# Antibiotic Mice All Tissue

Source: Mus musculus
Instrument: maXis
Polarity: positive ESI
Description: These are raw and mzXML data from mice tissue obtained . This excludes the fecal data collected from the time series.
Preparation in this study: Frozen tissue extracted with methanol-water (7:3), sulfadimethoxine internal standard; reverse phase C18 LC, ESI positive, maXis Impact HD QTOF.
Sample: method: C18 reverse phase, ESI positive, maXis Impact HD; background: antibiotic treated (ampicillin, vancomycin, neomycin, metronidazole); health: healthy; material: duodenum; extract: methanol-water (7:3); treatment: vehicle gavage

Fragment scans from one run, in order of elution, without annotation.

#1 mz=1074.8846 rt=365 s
275.1299 ... 60
335.2487 ... 117
337.2754 ... 115
458.2556 ... 65
468.3010 ... 61
476.2659 ... 999
477.2704 ... 265
478.2758 ... 122
542.2829 ... 57
1068.3418 ... 76

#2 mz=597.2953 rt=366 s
102.0583 ... 56
109.0996 ... 88
110.0702 ... 121
121.1000 ... 88
129.1017 ... 86
151.1495 ... 68
175.1465 ... 99
263.2361 ... 80
337.2711 ... 999
338.2718 ... 290

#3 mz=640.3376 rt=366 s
107.0815 ... 51
129.1000 ... 92
139.1102 ... 54
188.0887 ... 125
220.0365 ... 202
250.0489 ... 49
268.0556 ... 89
304.0735 ... 56
337.2694 ... 999
338.2760 ... 295

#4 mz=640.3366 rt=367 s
121.1044 ... 52
188.0867 ... 63
203.1696 ... 59
220.0320 ... 118
243.1329 ... 88
283.0132 ... 111
286.9851 ... 60
337.2690 ... 999
338.2702 ... 355
361.2703 ... 139

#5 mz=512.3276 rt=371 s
104.1047 ... 451
124.9972 ... 122
184.0713 ... 999
185.0740 ... 75

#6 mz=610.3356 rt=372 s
109.0977 ... 117
121.1000 ... 57
141.1003 ... 57
161.1319 ... 57
200.1406 ... 53
220.0366 ... 167
337.2705 ... 999
338.2477 ... 53
338.2771 ... 202
399.3242 ... 272

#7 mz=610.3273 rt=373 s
95.0826 ... 65
158.0797 ... 48
176.0936 ... 67
220.0311 ... 222
237.1802 ... 49
263.2351 ... 65
337.2706 ... 999
338.2725 ... 282
399.3229 ... 149

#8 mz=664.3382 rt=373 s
122.0618 ... 259
140.0684 ... 153
152.0694 ... 404
170.0802 ... 152
188.0883 ... 712
206.0955 ... 162
220.0325 ... 274
361.2684 ... 999
457.2163 ... 245
580.2999 ... 206

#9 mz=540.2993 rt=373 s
104.1068 ... 240
125.0012 ... 80
127.0495 ... 52
129.0620 ... 48
146.9821 ... 78
184.0714 ... 999
185.0717 ... 70
335.2554 ... 50
481.2201 ... 210
482.2362 ... 100

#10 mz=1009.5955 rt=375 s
104.1048 ... 315
184.0681 ... 49
457.2225 ... 116
494.3114 ... 293
495.3145 ... 93
516.2925 ... 999
517.2970 ... 283
518.3057 ... 196
1009.6014 ... 168

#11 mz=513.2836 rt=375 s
104.1036 ... 433
146.9763 ... 51
311.2514 ... 83
457.2202 ... 999
458.2242 ... 59
476.3057 ... 45

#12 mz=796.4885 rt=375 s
86.0920 ... 43
104.1043 ... 360
129.0991 ... 66
136.0747 ... 43
457.2189 ... 472
458.2247 ... 102
459.2317 ... 40
516.2935 ... 999
517.2983 ... 256
518.3013 ... 63

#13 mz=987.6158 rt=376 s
104.1062 ... 52
129.0989 ... 47
184.0692 ... 144
337.2656 ... 101
478.2805 ... 61
494.3101 ... 999
495.3135 ... 346
516.2919 ... 79
987.6241 ... 121

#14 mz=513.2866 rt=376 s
86.0965 ... 49
104.1049 ... 347
146.9780 ... 82
311.2525 ... 102
457.2243 ... 999
458.2315 ... 71

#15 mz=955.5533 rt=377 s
337.2643 ... 999
338.2672 ... 198
478.2798 ... 296
479.2829 ... 78

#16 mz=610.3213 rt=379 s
122.0574 ... 248
140.0650 ... 269
158.0751 ... 480
176.0886 ... 270
220.0325 ... 122
294.0699 ... 101
337.2658 ... 999
338.2697 ... 298
538.2831 ... 77
556.2986 ... 90

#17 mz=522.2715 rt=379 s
98.9838 ... 132
106.0469 ... 129
120.9618 ... 133
155.0065 ... 179
173.0175 ... 299
184.0674 ... 203
263.2297 ... 207
337.2650 ... 999
338.2683 ... 159
385.2642 ... 131

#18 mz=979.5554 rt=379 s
337.2645 ... 999
338.2676 ... 244
361.2633 ... 936
362.2244 ... 52
362.2652 ... 232
478.2767 ... 234
479.2853 ... 129
500.2607 ... 53
502.2808 ... 304
503.2865 ... 125

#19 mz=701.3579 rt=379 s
86.0927 ... 53
129.1016 ... 64
136.0726 ... 47
166.0486 ... 49
184.0702 ... 999
185.0670 ... 103
187.1402 ... 56
338.2648 ... 48
539.3044 ... 48
701.3580 ... 481

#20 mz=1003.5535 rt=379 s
337.2658 ... 74
361.2638 ... 999
362.2667 ... 276
385.2637 ... 108
502.2806 ... 500
503.2826 ... 104

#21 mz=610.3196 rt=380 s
122.0576 ... 191
140.0666 ... 264
158.0777 ... 796
176.0869 ... 371
220.0300 ... 106
294.0638 ... 159
337.2650 ... 999
338.2673 ... 194
538.2791 ... 113
556.2914 ... 119

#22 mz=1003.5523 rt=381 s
184.0686 ... 999
185.0698 ... 176
385.2649 ... 135
482.3129 ... 210
520.3258 ... 861
521.3320 ... 544
522.3371 ... 299
526.2799 ... 84
542.3076 ... 137
1001.6354 ... 101

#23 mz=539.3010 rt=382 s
104.1052 ... 42
146.9775 ... 804
184.0678 ... 106
240.0923 ... 122
337.2650 ... 453
338.2716 ... 61
359.2460 ... 82
483.2372 ... 999
484.2425 ... 71

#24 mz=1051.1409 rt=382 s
184.0721 ... 211
478.2891 ... 999
479.2830 ... 217
480.2990 ... 78
520.3308 ... 203
521.3387 ... 88
522.3342 ... 86
544.3343 ... 94
568.3318 ... 98
569.3329 ... 88

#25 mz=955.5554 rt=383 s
337.2643 ... 287
338.2684 ... 63
460.2707 ... 163
461.2755 ... 41
478.2804 ... 999
479.2837 ... 253

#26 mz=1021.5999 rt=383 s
184.0687 ... 701
185.0722 ... 52
520.3268 ... 327
521.3305 ... 88
542.3062 ... 53
544.3262 ... 999
545.3288 ... 293
546.3281 ... 51

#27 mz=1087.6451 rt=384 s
184.0698 ... 999
185.0719 ... 94
520.3276 ... 300
521.3325 ... 120
544.3268 ... 761
545.3347 ... 274
566.3142 ... 68
568.3274 ... 301
569.3314 ... 60
1087.6556 ... 171

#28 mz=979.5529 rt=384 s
184.0688 ... 116
337.2663 ... 346
338.2727 ... 126
361.2654 ... 335
460.2715 ... 163
478.2800 ... 995
479.2821 ... 307
484.2728 ... 188
502.2792 ... 999
503.2824 ... 306

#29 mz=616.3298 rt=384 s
122.0566 ... 133
140.0665 ... 172
152.0663 ... 195
188.0869 ... 546
206.0967 ... 102
294.0625 ... 95
313.2646 ... 999
314.2680 ... 190
514.2814 ... 101
532.2888 ... 130

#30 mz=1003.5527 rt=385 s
361.2637 ... 260
385.2567 ... 92
478.2785 ... 204
479.2859 ... 117
484.2744 ... 175
502.2805 ... 999
503.2835 ... 270
524.2632 ... 184
526.2763 ... 479
527.2818 ... 214

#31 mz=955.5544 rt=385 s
184.0676 ... 220
337.2616 ... 469
361.2585 ... 100
417.2338 ... 114
460.2737 ... 200
461.2711 ... 117
478.2811 ... 999
479.2834 ... 428
503.2778 ... 103
504.2955 ... 134

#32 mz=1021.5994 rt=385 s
184.0688 ... 999
313.2642 ... 129
337.2712 ... 155
494.3143 ... 106
520.3265 ... 728
521.3337 ... 281
522.2418 ... 97
542.3041 ... 161
544.3218 ... 433
545.3289 ... 206

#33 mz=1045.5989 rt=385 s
184.0688 ... 999
478.2942 ... 247
502.2719 ... 140
520.3218 ... 509
521.3272 ... 137
542.3167 ... 383
544.3269 ... 846
545.3289 ... 160
566.3054 ... 242
568.3310 ... 163

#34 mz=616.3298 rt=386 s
122.0537 ... 89
152.0668 ... 72
188.0880 ... 411
206.0971 ... 85
220.0327 ... 127
313.2659 ... 999
314.2685 ... 149
339.2731 ... 78
514.2888 ... 90
532.2905 ... 129

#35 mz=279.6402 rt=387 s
86.0940 ... 152
104.1051 ... 299
112.9884 ... 184
131.0009 ... 143
154.9353 ... 141
172.9472 ... 152
184.0689 ... 999
190.9593 ... 163
198.9630 ... 183
216.9727 ... 184

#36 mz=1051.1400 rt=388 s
478.2860 ... 104
520.3262 ... 999
521.3299 ... 335
522.3378 ... 90
542.3084 ... 258
543.3019 ... 83
544.3260 ... 127
545.3300 ... 67
1039.6370 ... 230
1040.6577 ... 151

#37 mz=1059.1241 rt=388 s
104.1050 ... 167
520.3263 ... 999
521.3333 ... 186
542.3075 ... 648
543.3103 ... 160
544.3244 ... 793
545.3305 ... 125
623.4261 ... 121
647.4225 ... 65
1039.6544 ... 65

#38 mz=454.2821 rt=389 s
95.0840 ... 89
97.0989 ... 49
109.0986 ... 76
239.2279 ... 69
257.2410 ... 133
282.2701 ... 118
313.2657 ... 999
314.2681 ... 210

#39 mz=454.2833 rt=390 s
95.0839 ... 134
103.0735 ... 44
109.0995 ... 114
239.2313 ... 70
257.2423 ... 166
282.2719 ... 249
283.2759 ... 41
313.2655 ... 999
314.2719 ... 297

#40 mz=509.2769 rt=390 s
95.0844 ... 120
98.9826 ... 228
107.0818 ... 63
133.0985 ... 83
155.0075 ... 186
173.0170 ... 156
184.0675 ... 117
263.2319 ... 66
337.2662 ... 999
338.2717 ... 228

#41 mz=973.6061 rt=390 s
104.1052 ... 93
155.0040 ... 96
184.0667 ... 100
337.2677 ... 271
338.2747 ... 113
476.2573 ... 132
520.2451 ... 143
520.3277 ... 999
521.3358 ... 258
522.3275 ... 103

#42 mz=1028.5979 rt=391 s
184.0661 ... 148
313.2685 ... 53
520.2697 ... 122
520.3289 ... 999
521.3342 ... 261
522.3386 ... 54

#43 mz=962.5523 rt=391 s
313.2661 ... 999
314.2708 ... 254
315.2683 ... 44
454.2836 ... 137

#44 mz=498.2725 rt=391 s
88.0348 ... 51
98.9798 ... 207
109.0986 ... 53
155.0080 ... 234
173.0166 ... 117
184.0707 ... 170
239.2343 ... 63
313.2679 ... 999
314.2707 ... 160
326.2670 ... 84

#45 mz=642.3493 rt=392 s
122.0573 ... 98
140.0663 ... 97
152.0677 ... 140
188.0882 ... 459
206.0987 ... 79
220.0303 ... 137
294.0652 ... 141
339.2813 ... 999
340.2833 ... 193
558.3052 ... 287

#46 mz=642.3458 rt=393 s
122.0567 ... 83
140.0677 ... 119
152.0639 ... 167
188.0865 ... 520
206.0977 ... 92
294.0672 ... 85
339.2809 ... 999
340.2820 ... 193
540.2968 ... 132
558.3041 ... 237

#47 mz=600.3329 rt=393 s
122.0579 ... 127
140.0654 ... 129
155.0075 ... 248
173.0187 ... 104
188.0876 ... 380
220.0307 ... 121
276.0562 ... 90
339.2788 ... 999
340.2853 ... 329
516.2968 ... 175

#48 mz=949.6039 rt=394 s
184.0678 ... 719
496.3267 ... 999
497.3302 ... 256
498.3336 ... 47

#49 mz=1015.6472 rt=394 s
184.0682 ... 906
459.2337 ... 178
496.3241 ... 998
497.3256 ... 243
518.3051 ... 999
519.3031 ... 186
520.3229 ... 939
521.3283 ... 276
1013.6340 ... 132
1015.6391 ... 400

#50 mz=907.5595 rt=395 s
313.2664 ... 392
314.2696 ... 79
393.2317 ... 47
436.2724 ... 221
437.2764 ... 52
454.2823 ... 999
455.2861 ... 203

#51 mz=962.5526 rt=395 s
184.0669 ... 436
313.2642 ... 832
314.2690 ... 103
393.2274 ... 141
436.2716 ... 289
454.2836 ... 999
455.2858 ... 252
496.3262 ... 169
508.3300 ... 153
518.3086 ... 264

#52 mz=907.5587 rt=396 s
313.2661 ... 336
314.2695 ... 70
393.2299 ... 44
436.2721 ... 207
437.2747 ... 48
454.2820 ... 999
455.2856 ... 223

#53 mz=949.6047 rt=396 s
184.0691 ... 923
185.0736 ... 46
496.3326 ... 999
497.3363 ... 261
498.3392 ... 43

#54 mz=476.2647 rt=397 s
120.9643 ... 178
192.9542 ... 100
195.0004 ... 348
308.9410 ... 103
313.2660 ... 710
314.2720 ... 205
337.2677 ... 154
353.2526 ... 91
433.2241 ... 999
434.2312 ... 252

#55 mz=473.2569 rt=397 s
145.9939 ... 69
194.9980 ... 78
313.2670 ... 116
415.2097 ... 246
433.2235 ... 999
434.2335 ... 68
449.2018 ... 58

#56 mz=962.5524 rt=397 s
184.0701 ... 125
282.2696 ... 147
313.2670 ... 723
339.2777 ... 287
340.2895 ... 185
436.2744 ... 311
454.2846 ... 999
455.2840 ... 246
480.2968 ... 182
508.3263 ... 125

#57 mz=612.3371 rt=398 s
122.0567 ... 183
140.0672 ... 174
158.0782 ... 403
176.0877 ... 481
220.0298 ... 141
294.0668 ... 138
339.2816 ... 999
340.2852 ... 300
540.3017 ... 91
558.3090 ... 176

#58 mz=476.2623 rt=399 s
95.0824 ... 243
120.9639 ... 116
135.1106 ... 130
163.1460 ... 147
308.2875 ... 176
313.2677 ... 236
337.2660 ... 249
339.2830 ... 999
433.2252 ... 337
434.2259 ... 178

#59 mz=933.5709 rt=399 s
120.0837 ... 44
313.2673 ... 224
314.2736 ... 65
339.2807 ... 999
340.2863 ... 287
436.2730 ... 113
454.2825 ... 318
455.2905 ... 96
480.2970 ... 212
481.2999 ... 80

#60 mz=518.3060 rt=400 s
86.0936 ... 49
104.1040 ... 480
105.1071 ... 54
146.9766 ... 298
184.0667 ... 293
313.2624 ... 326
314.2631 ... 71
459.2331 ... 999
460.2365 ... 208
518.3041 ... 68

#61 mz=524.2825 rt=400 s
98.9818 ... 154
104.1034 ... 324
105.1046 ... 142
155.0078 ... 169
173.0150 ... 256
184.0680 ... 834
185.0672 ... 182
339.2775 ... 999
340.2827 ... 243
352.2740 ... 143

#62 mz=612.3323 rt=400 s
122.0548 ... 187
140.0641 ... 287
158.0755 ... 484
176.0880 ... 192
220.0291 ... 225
339.2233 ... 116
339.2773 ... 999
340.2802 ... 237
540.3032 ... 154
558.2993 ... 180

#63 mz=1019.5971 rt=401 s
104.1035 ... 109
184.0656 ... 86
496.3235 ... 999
497.3282 ... 321
498.3265 ... 54
518.3043 ... 112
519.3099 ... 77
520.3179 ... 143
521.3245 ... 74
1015.6325 ... 48

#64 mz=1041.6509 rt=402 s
104.1057 ... 211
184.0662 ... 198
496.3224 ... 957
497.3284 ... 303
518.3112 ... 95
544.3209 ... 62
546.3359 ... 999
547.3398 ... 306
548.3397 ... 86
1041.6542 ... 329

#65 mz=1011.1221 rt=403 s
104.1050 ... 148
496.3272 ... 999
497.3327 ... 334
518.3089 ... 863
519.3108 ... 204
520.3295 ... 66
522.3534 ... 41

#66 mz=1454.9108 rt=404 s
480.2986 ... 144
481.3031 ... 40
496.3255 ... 999
497.3330 ... 256
498.3354 ... 46
522.3374 ... 66
959.5932 ... 49
975.6081 ... 183
976.6266 ... 130

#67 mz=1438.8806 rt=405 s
480.2963 ... 999
481.2996 ... 252
959.5901 ... 168
960.5921 ... 81

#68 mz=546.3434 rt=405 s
104.1058 ... 144
146.9775 ... 411
184.0697 ... 999
185.0756 ... 82
339.2903 ... 216
340.2805 ... 62
485.2480 ... 108

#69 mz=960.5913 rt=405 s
339.2788 ... 326
340.2826 ... 78
419.2435 ... 41
462.2844 ... 179
480.2942 ... 999
481.2971 ... 264
482.3026 ... 50
522.3401 ... 45

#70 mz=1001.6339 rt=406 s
184.0709 ... 940
480.2997 ... 70
496.3299 ... 43
518.3093 ... 136
520.3318 ... 93
522.3480 ... 999
523.3509 ... 266
524.3481 ... 65

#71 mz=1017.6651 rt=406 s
104.1045 ... 115
184.0697 ... 999
438.2842 ... 139
496.3307 ... 873
497.3301 ... 227
518.3145 ... 90
522.3417 ... 871
523.3444 ... 166
540.3558 ... 125
1017.6650 ... 300

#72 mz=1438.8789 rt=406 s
438.2866 ... 94
480.3012 ... 999
481.2978 ... 208
496.3349 ... 430
497.3226 ... 82
522.3445 ... 704
523.3452 ... 149
959.5854 ... 661
960.5961 ... 342
961.5969 ... 103

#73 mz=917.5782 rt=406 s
339.2810 ... 485
340.2860 ... 139
419.2463 ... 59
438.2876 ... 644
439.2885 ... 109
462.2875 ... 250
480.2976 ... 999
481.3015 ... 235
482.3054 ... 52

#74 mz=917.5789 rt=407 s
266.2784 ... 86
339.2811 ... 429
340.2855 ... 108
438.2878 ... 686
439.2931 ... 73
462.2874 ... 147
480.2969 ... 999
481.2995 ... 160
482.3049 ... 106
496.3298 ... 67

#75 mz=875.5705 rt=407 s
155.0054 ... 55
266.2756 ... 88
284.2865 ... 134
420.2753 ... 111
438.2895 ... 999
439.2943 ... 173
440.2929 ... 43

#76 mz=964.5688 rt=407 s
184.0693 ... 216
313.2673 ... 206
339.2791 ... 561
438.2868 ... 119
462.2844 ... 266
480.3002 ... 999
481.2981 ... 233
482.3064 ... 95
496.3261 ... 209
522.3403 ... 97

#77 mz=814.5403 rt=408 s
86.0965 ... 73
104.1046 ... 348
184.0710 ... 207
313.2668 ... 85
459.2393 ... 468
460.2338 ... 61
485.2475 ... 82
518.3105 ... 999
519.3066 ... 356
544.3240 ... 263

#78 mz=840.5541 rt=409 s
104.1036 ... 337
485.2075 ... 41
485.2513 ... 579
486.2539 ... 40
522.3466 ... 79
544.0967 ... 42
544.1920 ... 75
544.3276 ... 999
545.3250 ... 293
546.3365 ... 83

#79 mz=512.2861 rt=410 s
95.0840 ... 57
98.9808 ... 176
104.1077 ... 94
155.0063 ... 88
173.0183 ... 116
184.0690 ... 999
327.2805 ... 415
328.2752 ... 118
339.2820 ... 126
340.2624 ... 96

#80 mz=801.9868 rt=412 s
104.1052 ... 999
105.1082 ... 67
184.0740 ... 147
279.1213 ... 56
485.2409 ... 142
522.3073 ... 61
522.3504 ... 86
523.3564 ... 58
544.3236 ... 681
545.3274 ... 166

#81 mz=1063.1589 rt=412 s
86.0956 ... 61
104.1046 ... 139
522.3485 ... 222
523.3450 ... 42
544.2580 ... 91
544.3281 ... 999
545.3309 ... 136
546.3260 ... 50

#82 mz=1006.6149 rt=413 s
104.1049 ... 156
184.0677 ... 127
480.3334 ... 74
482.3500 ... 123
483.3506 ... 59
522.3431 ... 999
523.3487 ... 398
524.3514 ... 83
544.3230 ... 76

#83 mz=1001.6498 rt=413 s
104.1041 ... 83
184.0695 ... 88
480.3352 ... 235
481.3321 ... 78
482.3484 ... 131
504.3439 ... 41
518.3148 ... 71
522.3468 ... 999
523.3486 ... 155
544.3212 ... 81

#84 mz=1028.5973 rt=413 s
104.1049 ... 96
184.0694 ... 136
459.2430 ... 51
485.2537 ... 105
510.3467 ... 68
522.3445 ... 591
523.3510 ... 130
544.3218 ... 999
545.3265 ... 471
546.3314 ... 100

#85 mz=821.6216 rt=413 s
104.1055 ... 340
184.0683 ... 546
327.2896 ... 46
447.2423 ... 58
490.2663 ... 42
490.3091 ... 41
522.3445 ... 999
523.3425 ... 277
524.3517 ... 84

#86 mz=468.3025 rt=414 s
95.0846 ... 42
98.9819 ... 82
155.0074 ... 138
253.2482 ... 56
296.2895 ... 297
297.2938 ... 80
327.2851 ... 999
328.2899 ... 211
329.2934 ... 51

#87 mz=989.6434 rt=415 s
104.1054 ... 140
184.0693 ... 135
480.3373 ... 128
481.3467 ... 51
496.3383 ... 61
504.3379 ... 55
506.3274 ... 66
522.3472 ... 999
523.3496 ... 323
524.3629 ... 62

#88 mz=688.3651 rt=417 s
120.0435 ... 131
150.0559 ... 80
166.0502 ... 636
184.0673 ... 131
186.0768 ... 110
196.0592 ... 452
214.0691 ... 999
341.3063 ... 405
342.3105 ... 107
604.3212 ... 110

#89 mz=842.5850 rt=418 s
104.1072 ... 383
485.2651 ... 367
486.2656 ... 93
518.3305 ... 81
542.3186 ... 53
544.3384 ... 999
545.3421 ... 264
546.3281 ... 73

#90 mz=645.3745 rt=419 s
140.0691 ... 117
152.0710 ... 131
188.0904 ... 458
206.1002 ... 122
220.0363 ... 96
294.0710 ... 70
341.3011 ... 999
342.3062 ... 293
542.3187 ... 116
560.3306 ... 244

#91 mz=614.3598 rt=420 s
84.0792 ... 68
140.0734 ... 69
158.0813 ... 110
184.0683 ... 49
220.0302 ... 120
274.0657 ... 106
277.0717 ... 60
285.2762 ... 86
341.3011 ... 999
342.3067 ... 263

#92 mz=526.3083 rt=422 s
95.0839 ... 65
98.9841 ... 41
104.1082 ... 76
173.0187 ... 71
184.0700 ... 228
285.2766 ... 84
341.3012 ... 999
342.3052 ... 190
354.3010 ... 68

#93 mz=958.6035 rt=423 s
104.1062 ... 105
184.0705 ... 180
339.2903 ... 129
492.3332 ... 49
508.3731 ... 146
510.2857 ... 56
510.3506 ... 999
511.3549 ... 306
512.3633 ... 82
522.3444 ... 57

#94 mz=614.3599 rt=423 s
122.0588 ... 139
140.0701 ... 114
158.0796 ... 540
176.0903 ... 461
220.0375 ... 128
294.0678 ... 92
341.3008 ... 999
342.3055 ... 138
542.3175 ... 75
560.3395 ... 123

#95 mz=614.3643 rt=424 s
122.0589 ... 159
140.0722 ... 95
158.0816 ... 390
176.0911 ... 320
220.0390 ... 190
276.0649 ... 57
294.0737 ... 57
341.3055 ... 999
342.3102 ... 198
560.3328 ... 100

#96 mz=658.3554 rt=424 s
120.0430 ... 330
155.0097 ... 107
166.0503 ... 999
167.0549 ... 254
184.0605 ... 792
185.0672 ... 101
202.0710 ... 354
220.0819 ... 499
341.3062 ... 963
342.3083 ... 230

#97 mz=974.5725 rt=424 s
104.1066 ... 105
339.2899 ... 55
341.2540 ... 65
341.3034 ... 999
342.3040 ... 227
343.3137 ... 97
496.3418 ... 123
522.3506 ... 138
523.3536 ... 77
526.3007 ... 183

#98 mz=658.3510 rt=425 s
93.0329 ... 60
120.0450 ... 191
122.0566 ... 81
166.0482 ... 999
167.0499 ... 194
184.0593 ... 570
202.0679 ... 242
220.0804 ... 98
341.2976 ... 602
342.3056 ... 63

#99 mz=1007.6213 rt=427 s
341.3013 ... 999
342.3051 ... 243
482.3201 ... 445
483.3210 ... 104
526.3115 ... 43

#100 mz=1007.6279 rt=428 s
341.3039 ... 999
342.3084 ... 300
421.2695 ... 65
464.3195 ... 50
482.3278 ... 506
483.3293 ... 89
526.3171 ... 75

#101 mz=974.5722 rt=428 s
106.0507 ... 203
155.0115 ... 101
260.0523 ... 72
341.3040 ... 999
342.3059 ... 127
354.3000 ... 87
421.2694 ... 319
508.3000 ... 312
526.3157 ... 822
527.3163 ... 146

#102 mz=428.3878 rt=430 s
113.0002 ... 147
131.0851 ... 80
136.9359 ... 79
187.1508 ... 83
224.2381 ... 115
258.1554 ... 66
260.1985 ... 369
262.2127 ... 65
296.1439 ... 84
428.3870 ... 999

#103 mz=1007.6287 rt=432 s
341.3038 ... 326
342.3081 ... 75
421.2723 ... 41
464.3124 ... 180
465.3137 ... 45
482.3232 ... 999
483.3261 ... 250
526.3143 ... 69

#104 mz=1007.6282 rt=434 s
184.0730 ... 151
341.3030 ... 337
342.3060 ... 86
464.3115 ... 157
465.3147 ... 45
482.3219 ... 999
483.3240 ... 236
524.3690 ... 194
525.3721 ... 62
526.3105 ... 56

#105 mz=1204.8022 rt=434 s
482.3237 ... 999
483.3281 ... 269
484.3279 ... 55
963.6422 ... 414
964.6433 ... 225
965.6443 ... 57

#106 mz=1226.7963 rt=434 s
464.3086 ... 45
482.3234 ... 999
483.3282 ... 334
484.3291 ... 59
963.6445 ... 224
964.6455 ... 135
965.6470 ... 72
1007.6252 ... 48

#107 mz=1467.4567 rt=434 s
482.3224 ... 999
483.3271 ... 253
504.3058 ... 76
524.3677 ... 326
525.3664 ... 65
963.6405 ... 750
964.6424 ... 482
965.6500 ... 161
985.6290 ... 80
1007.6321 ... 138

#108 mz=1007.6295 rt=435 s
184.0713 ... 604
341.3047 ... 189
342.3087 ... 61
464.3168 ... 123
482.3287 ... 738
483.3339 ... 168
524.3764 ... 999
525.3784 ... 293
526.3196 ... 53
526.3748 ... 60

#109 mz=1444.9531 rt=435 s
464.3177 ... 62
482.3233 ... 999
483.3302 ... 264
524.3642 ... 41
963.6385 ... 182
964.6363 ... 62
964.6752 ... 77

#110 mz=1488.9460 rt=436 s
482.3293 ... 719
483.3302 ... 198
524.3746 ... 999
525.3785 ... 358
526.3123 ... 76
526.3820 ... 73
963.6501 ... 148
964.6631 ... 65
1005.6967 ... 62
1007.6347 ... 81

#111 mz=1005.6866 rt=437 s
184.0723 ... 739
341.3055 ... 166
464.3060 ... 89
482.3242 ... 490
483.3320 ... 90
524.3718 ... 999
525.3756 ... 220
526.3784 ... 55
546.3533 ... 239
547.3560 ... 52

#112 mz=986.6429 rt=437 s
184.0725 ... 999
341.3057 ... 143
421.2692 ... 85
504.3036 ... 57
508.3017 ... 70
524.3699 ... 624
525.3713 ... 274
526.3134 ... 126
546.3502 ... 48

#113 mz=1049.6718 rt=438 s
106.0481 ... 113
184.0744 ... 822
341.3028 ... 363
342.3026 ... 77
421.2809 ... 118
522.3551 ... 74
524.3685 ... 999
525.3773 ... 400
526.3123 ... 434
527.3190 ... 151

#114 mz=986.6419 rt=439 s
184.0735 ... 918
341.3008 ... 583
342.3042 ... 157
504.3065 ... 348
508.3013 ... 148
522.3494 ... 235
524.3681 ... 999
525.3715 ... 298
526.3131 ... 291
527.3110 ... 113

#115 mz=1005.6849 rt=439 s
184.0722 ... 517
185.0759 ... 152
341.3042 ... 175
464.3105 ... 248
482.3239 ... 999
483.3329 ... 298
524.3721 ... 798
525.3717 ... 274
546.3510 ... 344
547.3797 ... 92

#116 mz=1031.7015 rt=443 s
104.1102 ... 124
184.0727 ... 81
524.2851 ... 104
524.3691 ... 999
525.3698 ... 352
526.3697 ... 43
546.3517 ... 73
547.3570 ... 64

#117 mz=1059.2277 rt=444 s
104.1051 ... 117
524.3167 ... 59
524.3707 ... 999
525.3704 ... 366
526.3745 ... 49
546.3593 ... 243
547.3566 ... 128
1047.7343 ... 570
1048.7336 ... 186
1049.7407 ... 89

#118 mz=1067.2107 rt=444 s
104.1077 ... 184
524.3675 ... 353
525.3719 ... 173
546.3489 ... 999
547.3514 ... 251
548.3558 ... 85
1067.2168 ... 61
